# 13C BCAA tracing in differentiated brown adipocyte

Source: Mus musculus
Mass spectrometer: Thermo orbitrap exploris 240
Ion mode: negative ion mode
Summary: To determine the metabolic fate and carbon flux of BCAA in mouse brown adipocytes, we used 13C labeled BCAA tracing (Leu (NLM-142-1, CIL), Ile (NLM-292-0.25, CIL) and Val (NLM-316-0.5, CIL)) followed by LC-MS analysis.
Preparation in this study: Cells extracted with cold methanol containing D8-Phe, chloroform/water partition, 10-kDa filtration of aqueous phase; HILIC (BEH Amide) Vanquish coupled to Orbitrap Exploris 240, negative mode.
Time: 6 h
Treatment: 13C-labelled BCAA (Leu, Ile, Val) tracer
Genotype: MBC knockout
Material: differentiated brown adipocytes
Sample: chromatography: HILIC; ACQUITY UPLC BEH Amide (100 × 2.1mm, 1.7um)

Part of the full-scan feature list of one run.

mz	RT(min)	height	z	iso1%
336.024	5.76	1.2e5	-	-
133.014	5.76	1.1e5	-	-
201.038	5.76	1.1e5	-	-
163.025	5.76	1.0e5	-	-
127.001	5.76	1.0e5	-	-
396.983	5.76	9.9e4	-	-
203.087	5.76	8.6e4	-	-
314.980	5.76	8.5e4	-	-
195.051	5.76	8.5e4	-	-
344.135	5.76	8.4e4	-	-
220.996	5.76	8.2e4	-	-
179.064	5.76	8.1e4	-	-
449.108	5.76	7.5e4	-	-
234.976	5.76	7.0e4	-	-
365.089	5.76	7.0e4	-	-
307.084	5.76	6.6e4	-	-
330.040	5.76	6.6e4	-	-
425.141	5.76	6.5e4	-	-
97.030	5.76	6.5e4	-	-
226.120	5.76	6.4e4	-	-
299.006	5.77	6.7e5	-	-
223.020	5.77	5.5e5	1	8
221.067	5.77	4.2e5	1	8
283.030	5.77	2.8e5	-	-
305.023	5.77	2.7e5	-	-
116.929	5.77	2.6e5	-	-
225.052	5.77	2.2e5	-	-
381.009	5.77	2.0e5	-	-
403.083	5.77	1.6e5	-	-
165.040	5.77	1.2e5	-	-
173.057	5.77	1.0e5	-	-
180.034	5.77	9.3e4	-	-
207.051	5.77	8.3e4	-	-
263.013	5.77	8.2e4	-	-
419.057	5.77	8.1e4	-	-
325.077	5.77	7.0e4	-	-
158.939	5.77	6.6e4	-	-
132.030	5.77	6.5e4	-	-
342.082	5.79	3.5e5	1	21
159.077	5.79	8.1e4	-	-
116.973	5.80	1.4e5	-	-
294.120	5.80	7.1e4	-	-
513.155	5.80	6.4e4	-	-
354.048	5.82	8.3e4	-	-
333.092	5.83	2.3e5	1	17
219.978	5.83	7.8e4	-	-
174.992	5.84	1.3e5	-	-
220.007	5.84	1.2e5	-	-
146.966	5.86	9.3e5	-	-
116.035	5.86	3.3e5	1	10
315.081	5.86	2.8e5	-	-
213.017	5.86	1.6e5	-	-
197.043	5.86	1.6e5	-	-
240.036	5.86	1.2e5	-	-
119.947	5.86	6.5e4	-	-
302.073	5.87	5.9e5	1	9
194.906	5.87	2.3e5	-	-
235.954	5.87	1.8e5	-	-
143.991	5.87	1.3e5	-	-
288.062	5.87	1.1e5	-	-
99.006	5.87	1.1e5	-	-
278.001	5.87	8.3e4	-	-
246.981	5.87	7.6e4	-	-
157.971	5.87	7.5e4	-	-
275.054	5.89	1.8e5	-	-
262.955	5.89	8.1e4	-	-
172.958	5.90	2.0e5	-	-
252.893	5.91	2.9e5	-	-
334.838	5.91	1.6e5	-	-
162.940	5.91	1.4e5	-	-
119.017	5.94	5.8e5	-	-
221.031	5.94	5.7e5	-	-
235.974	5.94	1.4e5	-	-
129.019	5.94	1.1e5	-	-
236.185	5.94	8.2e4	-	-
166.015	5.94	7.8e4	-	-
147.030	5.94	7.7e4	-	-
173.057	5.94	6.2e4	-	-
219.065	5.96	7.1e5	-	-
210.963	5.96	2.7e5	-	-
137.996	5.96	1.5e5	-	-
267.091	5.96	1.5e5	-	-
337.055	5.96	1.4e5	-	-
786.766	5.96	1.3e5	1	63
171.007	5.96	1.3e5	-	-
203.086	5.96	1.1e5	-	-
265.075	5.96	9.8e4	-	-
233.078	5.96	9.7e4	-	-
97.977	5.96	9.2e4	-	-
143.970	5.96	7.2e4	-	-
592.812	5.96	6.3e4	-	-
686.811	5.97	9.4e5	1	18
452.901	5.97	7.6e5	1	13
648.874	5.97	7.4e5	-	-
550.878	5.97	7.2e5	1	13
648.855	5.97	6.4e5	1	18
338.929	5.97	5.7e5	-	-
744.853	5.97	5.4e5	-	-
588.834	5.97	5.2e5	1	14
490.857	5.97	5.0e5	1	20
